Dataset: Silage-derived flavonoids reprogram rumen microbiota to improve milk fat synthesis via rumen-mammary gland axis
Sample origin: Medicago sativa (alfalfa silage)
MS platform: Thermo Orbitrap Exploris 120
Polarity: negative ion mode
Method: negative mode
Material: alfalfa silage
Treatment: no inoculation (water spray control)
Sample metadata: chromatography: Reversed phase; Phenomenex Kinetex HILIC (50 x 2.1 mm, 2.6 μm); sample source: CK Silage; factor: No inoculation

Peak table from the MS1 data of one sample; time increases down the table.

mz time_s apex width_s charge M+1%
371.1274 266 1.8e6 7 - -
414.2739 266 1.4e6 3 - -
795.5386 266 1.9e6 2 1 57
405.2242 266 1.6e6 3 - -
533.3831 266 1.6e6 4 1 32
607.4544 266 1.0e6 4 - -
733.3510 266 9.6e5 2 2 100
327.1719 266 6.1e6 5 1 22
375.2130 266 3.8e6 5 1 25
583.3987 266 1.4e6 3 - -
331.0440 266 1.2e6 11 - -
379.2474 266 9.9e5 9 - -
458.2896 267 3.9e6 3 1 35
337.2370 267 2.3e6 4 - -
330.0686 267 1.8e6 22 - -
535.3984 267 1.8e6 4 1 29
420.2733 267 1.6e6 3 - -
487.2880 267 1.5e6 4 - -
215.1641 267 1.3e6 3 - -
607.3952 267 1.1e6 3 - -
766.4432 267 6.6e6 4 - -
393.1356 267 3.4e6 3 1 35
637.4295 267 3.3e6 9 1 36
456.2738 267 3.3e6 5 1 41
301.0343 267 3.2e6 6 1 17
73.3035 267 2.8e6 3 - -
563.2491 267 2.1e6 15 - -
449.2540 267 1.8e6 3 1 37
639.4448 267 1.6e6 10 1 45
600.2396 267 1.6e6 13 2 90
559.3252 267 1.6e6 4 1 28
409.1867 267 1.6e6 8 - -
351.1685 267 1.6e6 3 - -
378.1871 267 1.5e6 3 - -
537.3413 267 1.3e6 8 1 38
473.2734 267 1.3e6 4 - -
441.2478 267 1.1e6 5 - -
769.5947 267 9.9e5 2 - -
383.2420 268 6.7e6 4 1 22
381.2261 268 3.2e6 4 1 19
